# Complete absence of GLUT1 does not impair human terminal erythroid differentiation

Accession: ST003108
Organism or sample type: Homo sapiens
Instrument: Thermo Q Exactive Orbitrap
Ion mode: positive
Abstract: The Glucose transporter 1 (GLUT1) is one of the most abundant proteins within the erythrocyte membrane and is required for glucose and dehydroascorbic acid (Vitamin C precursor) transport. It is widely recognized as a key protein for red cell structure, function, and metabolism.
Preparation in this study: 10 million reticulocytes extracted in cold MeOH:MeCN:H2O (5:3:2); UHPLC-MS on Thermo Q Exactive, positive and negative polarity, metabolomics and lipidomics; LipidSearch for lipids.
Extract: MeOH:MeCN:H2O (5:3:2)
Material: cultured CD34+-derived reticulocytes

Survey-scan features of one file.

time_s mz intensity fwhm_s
211 518.3215 9.5e3 6
211 792.5863 9.1e3 13
211 558.4855 9.0e3 5
211 267.1566 8.8e3 35
211 844.6178 8.5e3 13
211 594.0701 6.3e3 2
211 704.2114 6.0e3 26
211 830.5499 5.6e3 3
212 592.4189 2.0e4 3
212 383.3303 1.1e4 5
212 195.1228 1.1e4 33
212 148.0968 6.5e3 30
212 804.5853 6.5e3 5
212 397.3262 6.1e3 5
212 771.6062 5.8e3 7
212 99.0558 1.7e5 3
212 100.0636 1.5e5 4
212 72.0691 9.6e4 4
212 179.0926 7.2e4 4
212 123.0793 6.8e4 2
212 87.0924 6.1e4 3
212 82.0533 5.0e4 3
212 126.1027 4.9e4 4
212 128.1183 2.9e4 3
212 114.0748 1.3e4 33
213 577.7435 2.1e4 4
213 579.3967 1.1e4 2
213 415.3566 9.7e3 4
213 547.3562 5.5e3 5
213 340.2996 2.4e4 7
213 522.4358 8.8e3 2
213 527.3916 8.2e3 2
214 563.0681 2.8e4 3
214 564.7200 1.5e4 3
214 401.3410 7.7e3 4
214 483.3648 1.7e4 2
214 387.3253 1.3e4 2
214 478.4097 1.1e4 3
215 436.3417 2.1e5 3
215 429.2398 6.5e4 3
215 279.1588 4.0e4 4
215 803.5419 3.5e4 3
215 548.3929 2.8e4 4
215 531.3900 2.0e4 3
215 550.0448 1.8e4 3
215 71.0864 1.1e4 2
216 167.0338 1.5e4 3
216 439.3391 1.2e4 3
216 113.1329 9.4e3 2
216 471.2242 9.1e3 2
216 434.3836 9.0e3 2
216 301.1409 8.5e3 33
216 636.5319 8.2e3 6
216 366.3726 6.4e3 4
217 533.7174 3.2e4 3
217 535.3695 1.8e4 3
217 791.5618 1.4e4 3
217 254.8235 5.9e3 5
217 123.0793 1.1e5 3
217 82.0533 8.3e4 3
217 388.3415 1.5e4 4
217 214.1129 1.1e4 33
217 259.1902 8.5e3 4
218 393.2972 2.0e5 4
218 371.3152 1.3e5 4
218 473.3175 4.5e4 2
218 416.3729 3.8e4 4
218 495.2994 2.0e4 2
218 518.3751 1.7e4 2
218 772.0233 1.1e4 2
218 198.8620 1.1e4 11
218 409.2709 1.1e4 3
218 782.6015 8.6e3 8
218 112.0635 7.4e3 5
218 570.4572 6.8e3 34
218 776.2309 6.7e3 10
218 129.0547 6.5e3 2
218 306.8189 6.3e3 6
218 752.5565 5.6e3 5
218 769.5460 4.6e4 3
218 855.2043 2.6e4 5
218 520.6939 1.9e4 3
218 519.0423 1.5e4 3
218 758.2209 7.8e3 20
218 812.5141 7.7e3 9
218 724.5243 7.6e3 32
218 871.1790 7.3e3 4
218 270.2789 7.2e3 2
218 684.2022 6.6e3 19
218 355.2817 6.4e3 36
218 675.5162 6.4e3 15
219 878.2813 2.1e4 4
219 750.0107 1.9e4 3
219 902.8161 7.7e3 30
219 248.0587 7.5e3 7
219 866.5351 6.2e3 4
219 151.1311 6.1e3 11
219 850.2499 1.5e5 5
219 747.5334 5.9e4 3
219 355.0695 2.4e4 6
